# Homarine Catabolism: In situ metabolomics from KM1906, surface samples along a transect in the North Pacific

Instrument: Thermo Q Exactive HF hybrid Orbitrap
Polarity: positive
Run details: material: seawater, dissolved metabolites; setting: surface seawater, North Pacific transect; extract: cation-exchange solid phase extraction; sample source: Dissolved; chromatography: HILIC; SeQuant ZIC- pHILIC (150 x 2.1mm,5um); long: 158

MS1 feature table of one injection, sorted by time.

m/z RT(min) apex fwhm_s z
95.069 0.22 3.1e4 15 -
75.103 0.22 3.0e4 9 -
144.081 0.22 2.5e4 18 -
60.058 0.22 2.3e4 6 -
215.164 0.22 1.9e4 7 -
179.064 0.24 5.1e4 22 -
272.138 0.24 3.0e4 12 -
122.060 0.24 2.6e4 16 -
120.081 0.24 2.0e4 14 -
84.064 0.25 1.3e5 13 -
108.081 0.25 7.4e4 18 -
156.991 0.25 2.2e4 78 -
98.061 0.25 2.2e4 20 -
141.091 0.25 2.2e4 10 -
182.118 0.25 1.8e4 15 -
285.201 0.27 8.7e4 38 -
134.097 0.27 2.7e4 15 -
478.866 0.27 2.6e4 24 -
297.041 0.27 1.9e4 5 -
130.065 0.28 3.0e4 23 -
242.223 0.28 2.7e4 16 -
186.953 0.28 2.5e4 42 -
208.935 0.28 1.8e4 10 -
244.264 0.30 2.7e4 17 -
160.023 0.30 2.6e4 15 -
249.185 0.30 2.1e4 10 -
318.301 0.30 2.1e4 76 -
141.983 0.32 2.2e4 49 -
139.988 0.33 4.7e4 83 -
225.135 0.33 2.4e4 65 -
196.081 0.33 2.0e4 5 -
256.059 0.33 1.9e4 7 -
78.956 0.33 1.8e4 77 -
289.249 0.35 2.9e4 45 -
475.298 0.35 2.6e4 37 -
709.516 0.35 2.2e4 24 -
89.060 0.35 2.1e4 38 -
185.154 0.35 2.0e4 16 -
181.015 0.36 2.2e4 37 -
113.060 0.36 2.0e4 36 -
126.092 0.36 1.8e4 10 -
537.167 0.36 1.7e4 34 -
358.234 0.38 2.5e4 53 -
133.064 0.38 1.7e4 8 -
143.107 0.39 2.2e4 14 -
123.056 0.39 2.1e4 10 -
356.280 0.41 2.6e4 42 -
355.368 0.41 1.8e4 8 -
81.045 0.42 9.3e4 22 -
158.097 0.42 3.0e4 15 -
243.207 0.42 1.7e4 67 -
342.108 0.44 6.6e4 83 -
184.038 0.44 2.9e4 47 -
371.327 0.44 1.8e4 53 -
146.980 0.46 6.1e4 85 -
212.033 0.46 3.2e4 54 -
183.030 0.46 2.7e4 16 -
170.154 0.46 2.1e4 8 -
208.181 0.46 2.1e4 16 -
152.128 0.46 2.0e4 32 -
288.113 0.47 6.0e4 59 -
198.128 0.47 2.9e4 21 -
172.097 0.47 2.1e4 25 -
394.353 0.47 1.9e4 10 -
251.223 0.47 1.7e4 30 -
168.946 0.49 3.2e4 75 -
213.065 0.49 2.3e4 31 -
302.306 0.49 2.0e4 31 -
196.081 0.49 1.9e4 52 -
150.092 0.50 1.6e4 21 -
84.058 0.52 3.4e4 40 -
141.114 0.53 7.6e4 14 -
287.121 0.53 2.3e4 16 -
216.095 0.55 3.0e4 5 -
427.141 0.55 2.0e4 61 -
208.935 0.55 1.7e4 25 -
255.075 0.56 3.5e4 62 -
227.361 0.56 2.0e4 9 -
126.075 0.56 1.8e4 76 -
482.406 0.58 1.8e4 29 -
100.040 0.58 1.7e4 7 -
456.883 0.59 1.8e4 15 -
127.075 0.59 1.7e4 7 -
117.066 0.59 1.7e4 73 -
251.985 0.61 1.7e4 27 -
400.888 0.62 6.3e4 91 -
223.977 0.62 4.9e4 80 -
383.114 0.62 2.0e4 67 -
322.910 0.62 1.8e4 27 -
123.041 0.64 1.7e4 31 -
228.232 0.66 4.3e4 124 -
75.103 0.66 1.7e4 8 -
139.112 0.66 1.7e4 34 -
270.038 0.72 2.0e4 26 -
227.201 0.72 1.7e4 14 -
381.385 0.73 1.7e4 18 -
170.154 0.75 1.9e4 46 -
355.369 0.76 2.6e4 52 -
367.333 0.76 1.7e4 6 -
95.025 0.78 1.4e5 69 -
416.374 0.78 1.6e4 31 -
343.154 0.79 2.0e4 32 -
133.064 0.81 2.0e4 20 -
338.056 0.83 2.6e4 63 -
152.128 0.86 1.7e4 12 -
401.888 0.89 1.8e4 48 -
313.176 0.93 2.2e4 78 -
189.149 0.95 1.9e4 15 -
382.877 0.95 1.8e4 56 -
153.091 0.95 1.7e4 10 -
399.109 0.97 2.1e4 68 -
105.070 0.98 3.2e4 6 -
103.087 0.98 3.2e4 83 -
116.053 0.98 2.6e4 87 -
261.144 0.98 2.3e4 27 -
125.082 0.98 2.1e4 44 -
136.062 0.98 1.7e4 17 -
212.074 1.00 1.3e5 14 -
96.045 1.00 8.4e4 13 -
97.040 1.00 6.7e4 25 -
107.061 1.00 6.0e4 7 -
69.045 1.00 5.4e4 7 -
120.056 1.00 5.3e4 10 -
85.051 1.00 4.5e4 7 -
111.056 1.00 4.4e4 12 -
84.056 1.00 3.9e4 12 -
144.081 1.00 3.7e4 8 -
123.056 1.00 3.6e4 13 -
110.072 1.00 3.2e4 38 -
137.057 1.00 3.2e4 5 -
111.067 1.00 3.1e4 21 -
97.051 1.00 2.9e4 10 -
134.097 1.00 2.7e4 8 -
128.144 1.00 2.6e4 23 -
120.081 1.00 2.3e4 16 -
108.045 1.00 2.0e4 13 -
343.296 1.01 4.5e4 84 -
256.264 1.01 2.9e4 50 -
70.041 1.01 2.2e4 9 -
143.107 1.01 1.7e4 43 -
141.114 1.03 7.8e4 33 -
77.039 1.03 2.4e4 5 -
227.348 1.03 2.1e4 12 -
497.970 1.03 1.9e4 55 -
126.066 1.03 1.8e4 31 -
270.038 1.04 1.6e4 13 -
82.066 1.06 1.9e4 36 -
105.074 1.07 5.3e4 123 -
234.918 1.09 3.7e4 62 -
138.066 1.09 2.8e4 72 -
366.373 1.09 1.7e4 7 -
318.028 1.10 3.5e4 84 -
382.130 1.10 2.3e4 40 -
157.097 1.10 1.8e4 51 -
112.051 1.12 3.3e4 25 -
339.088 1.12 2.6e4 80 -
227.343 1.12 1.9e4 19 -
151.097 1.12 1.7e4 68 -
292.014 1.14 7.0e4 87 -
124.040 1.14 2.3e4 24 -
438.379 1.14 2.0e4 73 -
60.082 1.14 1.9e4 26 -
166.975 1.14 1.9e4 28 -
141.114 1.15 7.1e4 13 -
243.055 1.15 3.6e4 79 -
302.306 1.15 1.8e4 31 -
182.118 1.17 1.8e4 12 -
371.327 1.18 1.8e4 15 -
166.050 1.21 1.7e4 60 -
154.086 1.23 1.7e4 17 -
424.264 1.24 4.6e4 55 -
396.917 1.26 2.6e4 52 -
158.097 1.26 2.5e4 26 -
112.095 1.29 7.7e4 82 -
264.160 1.29 1.9e4 13 -
278.903 1.31 1.7e4 15 -
144.982 1.34 1.1e5 85 -
336.326 1.34 3.6e4 84 -
420.332 1.34 1.8e4 20 -
552.871 1.34 1.7e4 40 -
172.116 1.35 5.2e4 91 -
680.480 1.35 2.3e4 10 -
117.139 1.35 1.7e4 17 -
195.123 1.37 2.5e4 27 -
208.181 1.37 1.9e4 26 -
227.338 1.37 1.7e4 18 -
240.919 1.37 1.7e4 11 -
371.101 1.41 2.8e4 7 -
165.139 1.41 2.4e4 7 -
436.343 1.43 1.1e5 10 -
554.176 1.43 6.1e4 7 1
335.011 1.43 5.6e4 7 -
392.288 1.43 4.9e4 18 -
628.195 1.43 4.5e4 7 1
702.215 1.43 4.4e4 5 1
251.991 1.43 4.0e4 86 -
536.166 1.43 3.8e4 10 1
480.158 1.43 3.6e4 7 -
444.405 1.43 3.4e4 7 -
187.127 1.43 2.8e4 24 -
776.233 1.43 2.6e4 7 1
684.204 1.43 2.1e4 5 -
472.437 1.45 4.1e4 7 1
354.051 1.45 4.1e4 21 -
223.064 1.45 4.0e4 8 -
610.185 1.45 3.8e4 6 -
463.131 1.45 3.3e4 6 -
315.301 1.45 3.3e4 93 -
391.074 1.45 2.3e4 6 -
416.374 1.45 2.1e4 17 -
419.316 1.45 2.1e4 7 -
297.082 1.46 3.0e4 7 -
481.158 1.46 2.2e4 5 -
141.114 1.48 7.6e4 11 -
389.112 1.48 3.5e4 8 -
464.374 1.48 3.1e4 8 -
437.346 1.48 3.1e4 8 -
685.204 1.48 2.0e4 7 -
406.139 1.48 1.7e4 4 -
312.041 1.49 1.8e4 57 -
364.197 1.51 8.5e4 8 -
319.139 1.51 7.8e4 9 -
360.181 1.51 2.1e4 9 -
215.164 1.52 3.8e4 18 -
228.105 1.54 3.6e4 8 -
268.155 1.54 3.3e4 6 -
473.265 1.54 2.4e4 6 -
262.238 1.54 2.0e4 19 -
223.097 1.55 1.0e5 9 -
246.149 1.55 7.8e4 9 -
294.952 1.55 7.6e4 87 -
241.068 1.55 3.5e4 6 -
250.129 1.55 2.2e4 4 -
286.238 1.55 2.0e4 7 -
328.223 1.55 1.9e4 6 -
177.055 1.57 1.1e5 10 -
261.143 1.57 8.2e4 17 1
267.196 1.57 5.5e4 11 -
293.196 1.57 4.1e4 9 -
335.979 1.57 3.6e4 52 -
280.176 1.57 3.3e4 11 -
322.186 1.57 3.1e4 7 -
233.154 1.57 3.0e4 11 -
312.253 1.57 2.9e4 6 -
308.207 1.57 2.4e4 6 -
332.186 1.57 2.3e4 22 -
277.129 1.57 2.1e4 6 -
225.185 1.57 1.7e4 7 -
309.041 1.58 1.1e5 49 -
292.223 1.58 7.7e4 8 -
251.164 1.58 5.7e4 18 -
284.222 1.58 5.1e4 16 -
205.144 1.58 4.8e4 9 -
256.191 1.58 4.7e4 18 -
222.170 1.58 4.3e4 12 -
270.207 1.58 3.3e4 12 -
312.217 1.58 3.1e4 10 -
250.201 1.58 2.7e4 6 -
243.123 1.58 2.6e4 8 -
304.176 1.58 2.4e4 8 -
279.181 1.58 2.2e4 6 -
236.165 1.60 5.6e4 7 -
221.154 1.60 5.6e4 16 -
250.165 1.60 4.9e4 8 -
202.180 1.60 4.2e4 17 -
310.223 1.60 3.9e4 10 -
249.206 1.60 2.3e4 7 -
209.154 1.62 1.2e5 17 -
171.138 1.62 1.0e5 10 -
269.175 1.62 8.5e4 9 -
185.154 1.62 7.6e4 8 -
272.143 1.62 7.2e4 8 -
91.042 1.62 5.9e4 18 -
258.207 1.62 5.9e4 10 -
237.185 1.62 5.3e4 15 -
223.169 1.62 5.0e4 18 -
391.961 1.62 4.6e4 11 -
288.181 1.62 4.5e4 11 -
105.045 1.62 4.2e4 96 -
209.117 1.62 4.0e4 10 -
186.185 1.62 3.7e4 15 -
179.143 1.62 3.6e4 14 -
246.134 1.62 3.6e4 9 -
328.191 1.62 3.4e4 7 -
302.196 1.62 3.3e4 18 -
469.939 1.62 3.2e4 7 -
189.149 1.62 3.1e4 10 -
298.238 1.62 3.1e4 13 -
288.290 1.62 3.0e4 88 -
188.165 1.62 2.9e4 8 -
397.141 1.62 2.6e4 7 -
234.170 1.62 2.5e4 8 -
243.196 1.62 2.3e4 5 -
294.191 1.62 2.1e4 6 -
251.223 1.62 1.7e4 19 -
235.154 1.63 1.3e5 9 -
195.138 1.63 1.2e5 15 -
316.212 1.63 1.1e5 11 -
233.112 1.63 9.8e4 16 -
217.089 1.63 8.0e4 19 -
213.149 1.63 7.2e4 16 -
314.233 1.63 7.2e4 9 -
261.121 1.63 7.1e4 19 -
286.202 1.63 6.7e4 12 -
216.095 1.63 6.3e4 18 -
199.133 1.63 5.8e4 23 -
316.189 1.63 5.3e4 17 -
279.159 1.63 5.1e4 118 -
354.099 1.63 4.9e4 26 -
233.175 1.63 4.8e4 10 -
159.031 1.63 4.7e4 16 -
237.149 1.63 4.7e4 17 -
228.160 1.63 4.4e4 32 -
249.185 1.63 4.2e4 17 -
167.143 1.63 3.8e4 18 -
147.081 1.63 3.7e4 30 -
272.222 1.63 3.7e4 14 -
207.138 1.63 3.3e4 17 -
283.133 1.63 3.1e4 6 -
204.123 1.63 3.0e4 7 -
330.264 1.63 2.6e4 12 -
199.049 1.63 2.5e4 20 -
98.985 1.65 1.0e5 11 -
77.039 1.65 5.5e4 22 -
87.045 1.65 5.2e4 24 -
254.175 1.65 4.0e4 8 -
282.170 1.65 3.1e4 9 -
300.253 1.65 2.6e4 6 -
288.253 1.65 2.3e4 15 -
202.144 1.66 1.4e5 10 -
185.117 1.66 1.2e5 8 -
252.181 1.66 9.7e4 10 -
280.212 1.66 8.7e4 9 -
309.227 1.66 5.6e4 10 -
221.138 1.66 5.0e4 11 -
266.196 1.66 4.7e4 9 -
211.169 1.66 4.7e4 14 -
153.128 1.66 4.5e4 26 -
192.123 1.66 4.5e4 6 -
287.179 1.66 4.4e4 13 -
258.170 1.66 4.3e4 14 -
327.068 1.66 3.9e4 9 -
175.097 1.66 3.9e4 6 -
302.233 1.66 3.6e4 13 -
247.111 1.66 3.6e4 12 -
203.107 1.66 3.2e4 10 -
193.002 1.66 3.0e4 15 -
235.081 1.66 2.8e4 14 -
242.175 1.66 2.6e4 10 -
161.133 1.66 2.2e4 9 -
330.228 1.66 2.2e4 9 -
109.065 1.68 1.4e5 11 -
64.017 1.68 1.3e5 26 -
95.050 1.68 1.3e5 34 -
188.128 1.68 1.3e5 8 -
171.102 1.68 1.3e5 8 -
111.081 1.68 1.2e5 12 -
250.051 1.68 1.1e5 7 -
230.175 1.68 1.1e5 11 -
123.081 1.68 1.0e5 16 -
296.243 1.68 8.9e4 8 -
186.113 1.68 8.7e4 7 -
211.133 1.68 7.5e4 16 -
177.149 1.68 6.9e4 7 -
238.165 1.68 5.8e4 10 -
143.107 1.68 5.5e4 11 -
313.996 1.68 5.1e4 34 -
249.170 1.68 5.0e4 7 -
140.011 1.68 4.7e4 10 -
255.102 1.68 4.7e4 6 -
346.223 1.68 4.6e4 13 -
232.155 1.68 3.6e4 18 -
213.113 1.68 3.6e4 20 -
147.117 1.68 3.2e4 6 -
474.894 1.68 2.8e4 18 -
131.163 1.68 2.7e4 19 -
173.081 1.69 1.3e5 9 -
172.170 1.69 9.2e4 13 -
91.030 1.69 7.7e4 119 -
252.217 1.69 7.6e4 7 -
237.091 1.69 6.9e4 6 -
155.070 1.69 6.6e4 9 -
235.170 1.69 5.7e4 20 -
326.254 1.69 5.5e4 6 -
240.181 1.69 5.1e4 9 -
362.170 1.69 3.9e4 11 -
177.091 1.69 3.0e4 7 -
238.180 1.69 2.8e4 14 -
151.148 1.69 2.7e4 7 -
97.065 1.71 1.2e5 22 -
268.212 1.71 6.5e4 9 -
164.128 1.71 6.5e4 5 -
199.170 1.71 6.1e4 21 -
225.149 1.71 5.6e4 19 -
119.086 1.71 4.5e4 24 -
219.048 1.71 3.8e4 9 -
157.170 1.71 3.0e4 37 -
228.123 1.72 1.4e5 8 -
262.165 1.72 1.2e5 8 -
183.138 1.72 9.3e4 8 -
